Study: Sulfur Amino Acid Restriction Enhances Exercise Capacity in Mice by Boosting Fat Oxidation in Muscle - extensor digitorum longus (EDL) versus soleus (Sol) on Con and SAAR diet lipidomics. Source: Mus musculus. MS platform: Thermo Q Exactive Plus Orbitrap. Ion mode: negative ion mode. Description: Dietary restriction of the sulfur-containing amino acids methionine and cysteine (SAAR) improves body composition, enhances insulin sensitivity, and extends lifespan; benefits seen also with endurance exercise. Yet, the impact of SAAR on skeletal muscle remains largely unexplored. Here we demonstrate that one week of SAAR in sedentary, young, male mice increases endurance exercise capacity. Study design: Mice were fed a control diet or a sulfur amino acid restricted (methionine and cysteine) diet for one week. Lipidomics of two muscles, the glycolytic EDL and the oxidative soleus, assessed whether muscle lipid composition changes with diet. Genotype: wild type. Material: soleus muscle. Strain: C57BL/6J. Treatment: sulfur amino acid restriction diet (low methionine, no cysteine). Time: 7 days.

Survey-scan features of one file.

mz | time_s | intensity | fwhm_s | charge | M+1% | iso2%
489.235 | 396 | 8.3e5 | 29 | 1 | 30 | -
561.292 | 396 | 7.7e5 | 31 | 1 | 27 | -
519.281 | 396 | 7.5e5 | 28 | - | - | -
265.149 | 396 | 7.1e5 | 7 | - | - | -
339.200 | 396 | 7.0e5 | 7 | - | - | -
565.287 | 398 | 7.1e6 | 14 | 1 | 33 | 5
227.165 | 398 | 4.2e6 | 11 | 1 | 13 | -
601.264 | 398 | 2.4e6 | 14 | 1 | 31 | 33
623.329 | 398 | 2.1e6 | 26 | 1 | 34 | -
281.176 | 398 | 1.5e6 | 14 | - | - | -
843.424 | 398 | 1.2e6 | 13 | 1 | 48 | -
659.308 | 398 | 8.1e5 | 14 | - | - | -
421.227 | 398 | 7.0e5 | 7 | - | - | -
493.229 | 399 | 2.7e7 | 8 | 1 | 24 | 6
469.185 | 399 | 4.2e6 | 8 | 1 | 22 | 30
491.250 | 399 | 4.2e6 | 11 | 1 | 26 | -
549.292 | 399 | 2.5e6 | 25 | 1 | 33 | -
527.227 | 399 | 2.4e6 | 10 | 1 | 27 | 27
551.272 | 399 | 2.1e6 | 11 | 1 | 28 | 10
769.387 | 399 | 1.8e6 | 14 | 1 | 38 | -
547.276 | 399 | 1.3e6 | 28 | 1 | 25 | -
585.270 | 399 | 1.0e6 | 25 | 1 | 35 | 38
583.253 | 399 | 9.5e5 | 14 | - | - | -
554.246 | 399 | 9.2e5 | 10 | 1 | 27 | -
531.281 | 399 | 8.7e5 | 24 | 1 | 40 | -
517.266 | 399 | 8.4e5 | 24 | 1 | 31 | -
805.363 | 399 | 7.8e5 | 11 | 1 | 37 | 33
533.261 | 401 | 1.4e6 | 25 | 1 | 27 | -
549.256 | 401 | 1.4e6 | 11 | 1 | 32 | -
535.276 | 401 | 1.2e6 | 31 | - | - | -
605.318 | 401 | 1.1e6 | 25 | 1 | 32 | -
731.327 | 401 | 1.1e6 | 15 | 1 | 34 | -
679.356 | 401 | 1.0e6 | 27 | 1 | 35 | -
496.204 | 401 | 9.7e5 | 10 | - | - | -
673.285 | 401 | 9.6e5 | 13 | 1 | 29 | -
533.297 | 401 | 8.9e5 | 26 | 1 | 31 | -
607.334 | 401 | 8.4e5 | 29 | 1 | 37 | -
827.429 | 401 | 7.3e5 | 15 | 1 | 51 | -
755.370 | 401 | 6.4e5 | 11 | 1 | 55 | -
511.232 | 401 | 6.3e5 | 28 | 1 | 36 | 42
307.155 | 402 | 2.0e6 | 11 | 1 | 19 | -
695.351 | 402 | 1.8e6 | 15 | 1 | 37 | -
753.392 | 402 | 1.0e6 | 22 | 1 | 40 | -
201.802 | 402 | 9.8e5 | 85 | - | - | -
327.218 | 402 | 7.9e5 | 47 | - | - | -
665.339 | 402 | 7.3e5 | 35 | 1 | 35 | -
591.303 | 403 | 1.2e6 | 28 | 1 | 31 | -
349.202 | 403 | 1.0e6 | 52 | 1 | 22 | -
369.192 | 405 | 1.4e6 | 10 | 1 | 21 | -
681.335 | 405 | 1.3e6 | 15 | 1 | 36 | 18
623.292 | 405 | 1.3e6 | 20 | 1 | 35 | -
657.290 | 405 | 1.0e6 | 22 | 1 | 37 | 28
477.250 | 406 | 1.3e6 | 15 | 1 | 26 | -
621.313 | 406 | 1.2e6 | 32 | 1 | 31 | -
599.248 | 406 | 9.7e5 | 14 | - | - | -
283.192 | 408 | 4.6e6 | 13 | 1 | 18 | -
345.148 | 408 | 7.0e5 | 11 | 1 | 23 | 32
309.171 | 409 | 9.1e6 | 14 | 1 | 19 | 2
225.150 | 409 | 1.2e6 | 13 | 1 | 17 | -
277.181 | 409 | 7.6e5 | 11 | - | - | -
311.150 | 409 | 6.3e5 | 33 | - | - | -
321.207 | 410 | 1.8e6 | 10 | 1 | 19 | -
271.134 | 412 | 2.5e6 | 10 | 1 | 19 | -
339.182 | 413 | 2.3e6 | 11 | 1 | 20 | -
267.197 | 413 | 2.3e6 | 11 | 1 | 17 | -
359.187 | 413 | 1.7e6 | 8 | 1 | 22 | -
351.218 | 413 | 1.1e6 | 20 | 1 | 23 | -
223.134 | 415 | 2.1e6 | 11 | 1 | 14 | -
353.234 | 415 | 6.2e5 | 21 | 1 | 23 | -
401.302 | 416 | 1.1e6 | 8 | 1 | 24 | -
297.207 | 416 | 9.8e5 | 15 | 1 | 19 | -
211.134 | 417 | 2.1e6 | 11 | 1 | 13 | -
607.297 | 417 | 1.8e6 | 29 | 1 | 31 | -
257.176 | 417 | 1.0e6 | 20 | 1 | 14 | -
251.165 | 417 | 9.2e5 | 20 | 1 | 18 | -
241.181 | 419 | 2.1e6 | 31 | 1 | 16 | -
209.155 | 419 | 1.3e6 | 10 | 1 | 13 | -
219.103 | 420 | 4.9e6 | 10 | 1 | 14 | -
207.139 | 420 | 4.2e6 | 11 | 1 | 14 | -
525.250 | 420 | 1.9e6 | 17 | 1 | 32 | -
353.197 | 420 | 1.4e6 | 11 | 1 | 20 | -
239.129 | 422 | 1.2e7 | 10 | 1 | 15 | 1
416.022 | 422 | 2.3e6 | 11 | 1 | 10 | -
341.234 | 422 | 1.5e6 | 14 | 1 | 22 | -
225.186 | 422 | 6.6e5 | 18 | - | - | -
263.165 | 427 | 2.5e6 | 11 | 1 | 18 | -
253.181 | 427 | 1.5e6 | 13 | 1 | 19 | -
207.103 | 427 | 8.1e5 | 13 | 1 | 14 | -
335.223 | 429 | 2.0e7 | 10 | 1 | 22 | 2
293.176 | 429 | 1.3e7 | 21 | 1 | 19 | 2
236.106 | 429 | 2.8e6 | 20 | 1 | 14 | -
315.197 | 429 | 2.2e6 | 10 | 1 | 22 | -
221.155 | 429 | 1.9e6 | 21 | 1 | 15 | -
496.065 | 429 | 1.8e6 | 11 | 1 | 23 | 95
299.166 | 429 | 1.7e6 | 8 | 1 | 23 | -
371.199 | 429 | 1.6e6 | 10 | 1 | 22 | 30
395.244 | 429 | 1.2e6 | 11 | 1 | 26 | -
295.155 | 429 | 1.0e6 | 10 | 1 | 17 | -
401.302 | 429 | 9.4e5 | 10 | - | - | -
355.249 | 429 | 6.5e5 | 13 | 1 | 29 | -
243.197 | 429 | 6.2e5 | 21 | 1 | 17 | -
265.148 | 430 | 4.7e7 | 11 | 1 | 12 | 4
311.223 | 430 | 2.0e6 | 42 | 1 | 20 | -
313.239 | 430 | 1.6e6 | 25 | 1 | 20 | -
291.161 | 430 | 7.3e5 | 14 | 1 | 15 | -
255.197 | 431 | 1.9e7 | 10 | 1 | 16 | 1
297.153 | 431 | 1.1e7 | 13 | 1 | 17 | 5
341.176 | 431 | 1.5e6 | 8 | 1 | 24 | -
285.150 | 433 | 1.5e6 | 8 | 1 | 18 | -
327.197 | 433 | 9.6e5 | 8 | 1 | 22 | -
309.207 | 433 | 7.4e5 | 21 | 1 | 21 | -
271.192 | 434 | 8.3e5 | 24 | 1 | 15 | -
257.212 | 434 | 8.3e5 | 17 | 1 | 17 | -
327.254 | 434 | 6.8e5 | 13 | 1 | 19 | -
333.207 | 436 | 2.6e6 | 41 | 1 | 21 | -
329.213 | 436 | 1.3e6 | 10 | 1 | 27 | -
279.162 | 436 | 8.2e5 | 46 | - | - | -
255.080 | 437 | 2.0e6 | 10 | 1 | 13 | 34
313.182 | 437 | 1.4e6 | 10 | 1 | 22 | -
387.158 | 438 | 2.1e6 | 10 | 1 | 20 | 28
337.239 | 440 | 4.0e6 | 18 | 1 | 23 | -
285.207 | 441 | 2.0e6 | 21 | 1 | 20 | -
323.223 | 441 | 9.0e5 | 20 | - | - | -
273.090 | 441 | 8.4e5 | 10 | 1 | 16 | 35
249.150 | 443 | 5.4e6 | 11 | 1 | 18 | -
325.239 | 443 | 2.7e6 | 11 | 1 | 21 | -
353.201 | 443 | 2.0e6 | 17 | 1 | 18 | 4
485.279 | 443 | 6.8e5 | 11 | 1 | 27 | -
345.207 | 443 | 6.8e5 | 10 | 1 | 24 | -
397.227 | 444 | 1.4e6 | 14 | 1 | 19 | -
441.253 | 444 | 9.9e5 | 13 | 1 | 23 | -
227.202 | 444 | 9.3e5 | 15 | 1 | 15 | -
311.169 | 445 | 1.1e7 | 28 | 1 | 18 | 5
421.227 | 445 | 1.0e7 | 18 | 1 | 22 | 3
313.079 | 445 | 1.3e6 | 10 | - | - | -
297.047 | 445 | 1.1e6 | 10 | - | - | -
319.228 | 447 | 2.8e6 | 10 | 1 | 18 | -
401.187 | 450 | 2.5e6 | 10 | 1 | 28 | 5
339.254 | 450 | 7.1e5 | 15 | 1 | 21 | -
299.223 | 450 | 6.7e5 | 25 | 1 | 19 | -
433.141 | 451 | 9.1e5 | 11 | 1 | 30 | -
383.281 | 452 | 1.5e6 | 13 | 1 | 26 | -
343.228 | 452 | 6.4e5 | 10 | 1 | 23 | -
275.165 | 454 | 2.2e6 | 10 | 1 | 21 | -
267.197 | 454 | 1.1e6 | 13 | - | - | -
231.139 | 454 | 7.1e5 | 8 | 1 | 13 | -
355.286 | 455 | 1.0e6 | 17 | 1 | 24 | -
283.228 | 457 | 1.7e6 | 20 | 1 | 18 | -
253.218 | 457 | 1.2e6 | 14 | 1 | 19 | -
371.199 | 457 | 7.1e5 | 10 | 1 | 24 | 30
325.184 | 458 | 2.1e7 | 13 | 1 | 19 | 4
293.179 | 458 | 5.3e6 | 11 | 1 | 15 | 4
271.228 | 458 | 3.1e6 | 32 | 1 | 18 | -
353.270 | 459 | 8.1e5 | 21 | 1 | 19 | -
315.254 | 459 | 6.3e5 | 20 | 1 | 20 | -
315.197 | 461 | 3.4e6 | 20 | 1 | 24 | -
301.181 | 462 | 1.3e6 | 10 | 1 | 19 | -
388.156 | 464 | 2.4e6 | 10 | 1 | 24 | 4
233.155 | 465 | 6.4e7 | 8 | 1 | 16 | 1
295.228 | 465 | 1.3e6 | 15 | 1 | 20 | -
247.170 | 466 | 6.5e6 | 8 | 1 | 17 | -
331.192 | 466 | 1.8e6 | 11 | - | - | -
313.181 | 468 | 4.9e7 | 10 | 1 | 21 | 2
277.181 | 468 | 5.2e6 | 10 | 1 | 18 | 2
474.022 | 468 | 2.6e6 | 10 | 1 | 21 | 92
395.184 | 468 | 2.0e6 | 10 | 1 | 24 | -
337.206 | 468 | 1.0e6 | 14 | 1 | 17 | -
478.017 | 468 | 7.9e5 | 10 | 1 | 22 | -
297.244 | 469 | 1.6e7 | 8 | 1 | 20 | 2
275.165 | 469 | 5.8e6 | 14 | 1 | 18 | -
279.233 | 469 | 1.6e6 | 10 | 1 | 20 | -
345.207 | 471 | 8.2e6 | 10 | 1 | 23 | 3
305.212 | 471 | 7.8e5 | 30 | 1 | 20 | -
506.048 | 471 | 6.6e5 | 10 | 1 | 22 | 87
327.197 | 472 | 1.7e6 | 10 | 1 | 23 | -
381.232 | 472 | 7.7e5 | 13 | 1 | 21 | -
339.200 | 473 | 8.7e6 | 18 | 1 | 21 | 4
249.150 | 473 | 1.3e6 | 10 | 1 | 16 | -
327.254 | 475 | 2.3e6 | 10 | 1 | 21 | -
269.212 | 476 | 7.7e6 | 41 | 1 | 18 | -
367.286 | 476 | 2.1e6 | 11 | 1 | 24 | -
311.260 | 478 | 2.9e6 | 8 | 1 | 22 | -
273.135 | 478 | 9.6e5 | 8 | 1 | 11 | -
578.347 | 479 | 1.2e6 | 16 | 1 | 34 | 7
255.233 | 480 | 3.3e6 | 14 | 1 | 17 | -
626.347 | 480 | 8.8e5 | 11 | 1 | 36 | 7
458.349 | 480 | 6.3e5 | 11 | 1 | 34 | -
317.212 | 483 | 5.1e6 | 11 | 1 | 22 | 3
341.270 | 483 | 9.2e5 | 10 | 1 | 22 | 7
521.363 | 486 | 5.8e6 | 14 | 1 | 29 | 4
425.328 | 486 | 7.2e5 | 10 | 1 | 26 | -
327.197 | 492 | 1.4e6 | 8 | 1 | 24 | -
281.249 | 493 | 2.5e6 | 10 | 1 | 20 | -
484.364 | 493 | 7.8e5 | 10 | 1 | 33 | -
685.397 | 495 | 9.4e5 | 10 | 1 | 42 | -
257.155 | 496 | 1.1e7 | 10 | 1 | 19 | 2
331.192 | 496 | 3.2e6 | 10 | 1 | 24 | 2
221.155 | 496 | 1.3e6 | 10 | 1 | 15 | -
325.275 | 496 | 8.7e5 | 14 | 1 | 23 | -
299.259 | 497 | 4.4e6 | 25 | 1 | 19 | 2
315.254 | 497 | 1.6e6 | 18 | 1 | 19 | -
250.145 | 499 | 8.6e6 | 8 | 1 | 14 | 1
554.347 | 502 | 9.3e6 | 11 | 1 | 29 | 6
473.283 | 502 | 6.3e6 | 11 | 1 | 31 | 5
307.228 | 502 | 6.9e5 | 11 | 1 | 20 | -
223.028 | 503 | 2.8e6 | 10 | 1 | 3 | 9
295.228 | 503 | 1.1e6 | 17 | 1 | 21 | -
239.060 | 503 | 7.3e5 | 10 | - | - | -
329.176 | 506 | 2.7e6 | 10 | 1 | 22 | 2
337.275 | 506 | 6.5e5 | 14 | 1 | 23 | -
249.150 | 507 | 1.4e6 | 11 | 1 | 17 | -
345.207 | 510 | 6.4e5 | 10 | 1 | 26 | -
339.291 | 512 | 8.4e6 | 10 | 1 | 24 | 3
297.244 | 513 | 1.1e7 | 50 | 1 | 20 | 2
580.363 | 513 | 1.2e6 | 18 | 1 | 36 | 7
369.301 | 516 | 1.5e6 | 10 | 1 | 23 | -
321.244 | 516 | 9.2e5 | 11 | 1 | 22 | -
409.333 | 519 | 8.9e5 | 13 | 1 | 25 | -
353.306 | 523 | 1.5e6 | 10 | 1 | 23 | 3
271.171 | 524 | 4.8e6 | 10 | 1 | 19 | 2
213.186 | 524 | 1.7e6 | 13 | 1 | 15 | -
319.228 | 526 | 5.3e6 | 10 | 1 | 22 | 3
269.213 | 529 | 4.8e6 | 10 | 1 | 18 | 1
377.234 | 529 | 8.2e5 | 10 | 1 | 27 | -
237.186 | 530 | 6.9e5 | 10 | 1 | 17 | -
504.266 | 534 | 1.2e6 | 10 | 1 | 36 | 8
540.243 | 534 | 6.8e5 | 10 | 1 | 36 | 30
223.029 | 542 | 1.4e6 | 10 | - | - | -
271.228 | 543 | 1.5e6 | 10 | 1 | 19 | -
685.397 | 543 | 1.1e6 | 9 | 1 | 43 | 10
315.197 | 543 | 7.3e5 | 10 | 1 | 21 | -
317.213 | 549 | 6.5e5 | 10 | 1 | 22 | -
582.378 | 550 | 4.9e6 | 10 | 1 | 33 | 7
213.186 | 556 | 1.7e6 | 11 | 1 | 15 | -
297.186 | 557 | 7.7e6 | 10 | 1 | 22 | 2
381.338 | 562 | 5.1e6 | 10 | 1 | 27 | 4
775.622 | 562 | 9.1e5 | 11 | 1 | 53 | 15
411.348 | 563 | 9.4e5 | 16 | 1 | 25 | 5
317.212 | 567 | 8.1e5 | 20 | - | - | -
285.186 | 569 | 2.8e6 | 10 | 1 | 22 | -
255.176 | 569 | 1.6e6 | 10 | 1 | 20 | -
367.189 | 569 | 9.6e5 | 11 | 1 | 25 | -
237.165 | 569 | 6.7e5 | 10 | 1 | 21 | -
655.422 | 570 | 3.9e6 | 10 | 1 | 43 | 10
691.399 | 570 | 1.5e6 | 8 | 1 | 41 | 35
451.379 | 570 | 9.9e5 | 11 | 1 | 31 | -
718.417 | 570 | 9.3e5 | 10 | 1 | 46 | 6
607.377 | 570 | 7.4e5 | 7 | 1 | 38 | -
460.043 | 572 | 2.1e6 | 11 | 1 | 25 | 95
421.227 | 572 | 1.3e6 | 28 | - | - | -
384.179 | 572 | 1.2e6 | 8 | 1 | 22 | -
724.276 | 572 | 1.0e6 | 7 | 1 | 49 | 77
955.630 | 572 | 8.6e5 | 8 | 1 | 69 | 28
437.236 | 572 | 7.1e5 | 11 | 1 | 29 | -
464.037 | 572 | 6.2e5 | 10 | 1 | 25 | -
299.202 | 573 | 3.0e8 | 8 | 1 | 22 | 2
311.202 | 573 | 1.8e7 | 10 | 1 | 23 | 3
621.393 | 573 | 1.2e7 | 7 | 1 | 42 | 10
381.205 | 573 | 1.1e7 | 11 | 1 | 24 | 3
241.217 | 573 | 3.3e6 | 11 | 1 | 16 | -
599.411 | 573 | 2.8e6 | 8 | 1 | 44 | 12
395.189 | 573 | 1.6e6 | 10 | 1 | 23 | 10
633.393 | 573 | 1.5e6 | 7 | 1 | 46 | -
357.161 | 573 | 1.3e6 | 10 | 1 | 29 | 32
293.176 | 573 | 1.0e6 | 29 | 1 | 15 | -
943.583 | 573 | 9.1e5 | 7 | 1 | 62 | 21
727.515 | 573 | 7.6e5 | 10 | 1 | 52 | -
528.182 | 573 | 7.5e5 | 8 | 1 | 40 | -
703.396 | 573 | 7.0e5 | 8 | 1 | 45 | -
999.812 | 573 | 6.9e5 | 8 | - | - | -
393.205 | 573 | 6.4e5 | 10 | 1 | 31 | -
395.353 | 574 | 1.7e6 | 10 | 1 | 28 | -
425.364 | 576 | 7.9e5 | 10 | 1 | 31 | -
487.327 | 577 | 1.4e6 | 15 | 1 | 27 | 7
635.408 | 579 | 3.2e6 | 7 | 1 | 44 | -
613.427 | 579 | 1.2e6 | 7 | 1 | 47 | -
313.217 | 581 | 1.9e8 | 20 | 1 | 23 | 3
649.424 | 581 | 6.6e6 | 8 | 1 | 47 | 10
627.442 | 581 | 3.2e6 | 8 | 1 | 47 | 12
409.205 | 581 | 1.2e6 | 18 | 1 | 27 | -
371.176 | 581 | 1.0e6 | 18 | 1 | 21 | 30
398.195 | 581 | 7.8e5 | 20 | 1 | 28 | -
451.252 | 581 | 6.3e5 | 11 | 1 | 29 | -
395.220 | 583 | 7.3e6 | 20 | 1 | 26 | 4
474.059 | 583 | 1.5e6 | 18 | 1 | 25 | 102
643.494 | 583 | 6.5e5 | 7 | 1 | 43 | -
297.244 | 584 | 8.0e6 | 8 | 1 | 21 | 2
541.426 | 584 | 6.3e5 | 8 | 1 | 29 | -
227.202 | 586 | 3.8e7 | 8 | 1 | 16 | 1
309.205 | 586 | 1.1e6 | 8 | 1 | 17 | -
313.045 | 590 | 1.1e6 | 18 | 1 | 24 | -
313.398 | 590 | 1.0e6 | 15 | 1 | 23 | -
313.039 | 591 | 1.4e6 | 21 | 1 | 23 | -
637.424 | 593 | 2.0e6 | 11 | 1 | 48 | 11
277.217 | 593 | 1.5e6 | 14 | 1 | 25 | -
325.217 | 593 | 1.5e6 | 25 | 1 | 25 | -
301.048 | 597 | 6.4e5 | 10 | 3 | 87 | -
739.657 | 600 | 1.7e7 | 8 | 1 | 49 | 12
742.632 | 600 | 1.5e7 | 10 | 1 | 46 | 13
715.613 | 600 | 1.2e7 | 10 | 1 | 42 | 34
839.619 | 600 | 3.0e6 | 11 | 1 | 61 | -
981.860 | 600 | 1.4e6 | 10 | 1 | 70 | 24
725.642 | 600 | 6.6e5 | 8 | 1 | 51 | 12
299.259 | 601 | 2.1e6 | 11 | 1 | 22 | -
625.424 | 601 | 9.1e5 | 15 | 1 | 48 | 11
301.217 | 602 | 8.7e7 | 21 | 1 | 21 | 2
383.220 | 602 | 3.4e6 | 24 | 1 | 22 | 5
253.217 | 604 | 8.7e6 | 15 | 1 | 19 | 1
841.627 | 604 | 9.3e5 | 17 | 1 | 43 | 11
759.626 | 605 | 4.9e7 | 15 | 1 | 51 | 14
762.600 | 605 | 4.5e7 | 14 | 1 | 50 | 13
735.582 | 605 | 3.5e7 | 12 | 1 | 48 | 36
859.587 | 605 | 7.6e6 | 15 | 1 | 64 | 23
813.597 | 605 | 9.9e5 | 14 | 1 | 60 | 19
745.610 | 607 | 1.4e6 | 15 | 1 | 57 | 18
372.291 | 612 | 7.0e5 | 10 | 1 | 28 | -
423.385 | 618 | 4.3e6 | 10 | 1 | 30 | 4
453.395 | 618 | 7.9e5 | 10 | 1 | 28 | -
241.217 | 619 | 1.3e7 | 10 | 1 | 16 | 1
327.233 | 626 | 5.4e6 | 10 | 1 | 24 | 3
279.233 | 628 | 3.2e7 | 10 | 1 | 20 | 2
361.236 | 629 | 9.2e5 | 10 | 1 | 21 | -
381.229 | 635 | 8.2e6 | 10 | 1 | 25 | 5
441.250 | 635 | 5.4e6 | 10 | 1 | 32 | 5
417.205 | 635 | 2.4e6 | 10 | 1 | 26 | 36
437.400 | 635 | 6.9e5 | 11 | 1 | 30 | -
685.470 | 638 | 1.1e6 | 11 | 1 | 56 | 17
395.244 | 638 | 9.6e5 | 16 | 1 | 24 | 5
449.254 | 638 | 8.7e5 | 10 | 1 | 26 | 5
787.657 | 639 | 1.1e6 | 11 | 1 | 52 | 13
790.632 | 639 | 9.7e5 | 13 | 1 | 51 | 13
267.233 | 643 | 1.0e6 | 18 | - | - | -
303.233 | 645 | 7.1e7 | 14 | 1 | 22 | 2
283.264 | 645 | 4.1e6 | 15 | 1 | 20 | 2
329.249 | 645 | 1.3e6 | 8 | 1 | 21 | -
629.455 | 645 | 7.2e5 | 10 | 1 | 44 | 11
385.236 | 646 | 3.9e6 | 15 | 1 | 23 | 3
661.541 | 647 | 8.2e5 | 7 | 1 | 43 | -
417.322 | 649 | 2.4e6 | 8 | 1 | 28 | 6
464.074 | 649 | 9.0e5 | 11 | 1 | 29 | 89
559.473 | 650 | 2.1e6 | 7 | 1 | 37 | -
613.541 | 650 | 1.5e6 | 7 | 1 | 37 | -
581.455 | 650 | 1.2e6 | 8 | 1 | 37 | -
440.155 | 652 | 8.6e5 | 10 | - | - | -
414.079 | 652 | 6.6e5 | 10 | 1 | 29 | -
255.233 | 653 | 7.0e8 | 11 | 1 | 18 | 1
337.236 | 653 | 1.6e7 | 11 | 1 | 21 | 2
416.074 | 653 | 1.1e7 | 10 | 1 | 21 | 93
511.473 | 653 | 1.1e7 | 10 | 1 | 33 | 7
955.844 | 653 | 6.2e6 | 13 | 1 | 69 | 24
533.455 | 653 | 4.0e6 | 11 | 1 | 30 | 6
615.458 | 653 | 2.2e6 | 10 | 1 | 34 | 9
740.660 | 653 | 1.9e6 | 14 | 1 | 29 | 7
419.239 | 653 | 1.6e6 | 13 | 1 | 24 | -
221.889 | 653 | 1.5e6 | 10 | - | - | -
935.875 | 653 | 1.1e6 | 13 | 1 | 80 | 26
293.176 | 653 | 8.8e5 | 20 | 1 | 21 | -
355.158 | 653 | 8.0e5 | 8 | 1 | 29 | -
420.068 | 654 | 3.2e6 | 10 | 1 | 20 | 11
219.891 | 654 | 1.6e6 | 10 | - | - | -
697.461 | 654 | 8.1e5 | 11 | 1 | 34 | -
305.248 | 656 | 1.1e6 | 13 | 1 | 21 | -
945.573 | 657 | 9.9e5 | 8 | 1 | 65 | -
297.280 | 661 | 2.8e6 | 15 | 1 | 21 | -
267.233 | 663 | 1.2e6 | 10 | 1 | 18 | -
341.270 | 666 | 8.2e5 | 10 | 1 | 24 | -
345.282 | 668 | 7.2e5 | 10 | 1 | 18 | -
281.249 | 670 | 7.4e7 | 10 | 1 | 20 | 2
363.252 | 670 | 2.3e6 | 10 | 1 | 21 | 3
466.369 | 670 | 6.2e5 | 8 | 1 | 32 | 8
317.249 | 671 | 2.2e6 | 25 | 1 | 24 | 2
257.819 | 673 | 8.1e5 | 62 | - | - | -
400.322 | 675 | 1.2e6 | 8 | 1 | 31 | 5
255.822 | 677 | 8.1e5 | 62 | - | - | -
465.431 | 681 | 2.8e6 | 11 | 1 | 34 | 5
358.312 | 681 | 8.8e5 | 10 | 1 | 26 | -
331.265 | 681 | 7.9e5 | 10 | 1 | 25 | -
269.249 | 688 | 4.2e7 | 10 | 1 | 18 | 2
351.252 | 688 | 1.2e6 | 10 | 1 | 20 | -
307.265 | 691 | 8.1e5 | 11 | 1 | 22 | -
295.264 | 710 | 8.6e5 | 13 | 1 | 20 | -
654.303 | 710 | 6.2e5 | 11 | 1 | 28 | 6
491.224 | 712 | 1.8e6 | 10 | 1 | 36 | 42
455.248 | 714 | 1.2e7 | 11 | 1 | 35 | 10
325.311 | 718 | 3.0e6 | 14 | 1 | 24 | 3
402.301 | 719 | 8.1e5 | 8 | - | - | -
446.102 | 721 | 1.2e7 | 14 | 1 | 22 | 32
529.266 | 721 | 6.1e6 | 10 | 1 | 43 | 15
565.243 | 721 | 8.9e5 | 10 | 1 | 52 | 52
589.517 | 722 | 1.0e7 | 11 | 1 | 37 | 9
421.226 | 722 | 6.5e6 | 8 | 1 | 19 | -
739.657 | 722 | 3.7e6 | 11 | 1 | 49 | 18
447.270 | 722 | 2.0e6 | 11 | 1 | 26 | -
219.892 | 722 | 1.9e6 | 12 | - | - | -
945.573 | 722 | 1.7e6 | 8 | 1 | 52 | 22
221.889 | 722 | 1.6e6 | 10 | - | - | -
963.907 | 722 | 1.3e6 | 12 | 1 | 90 | 30
468.186 | 722 | 1.1e6 | 11 | 1 | 28 | 58
309.174 | 722 | 1.0e6 | 8 | - | - | -
455.145 | 722 | 9.2e5 | 10 | - | - | -
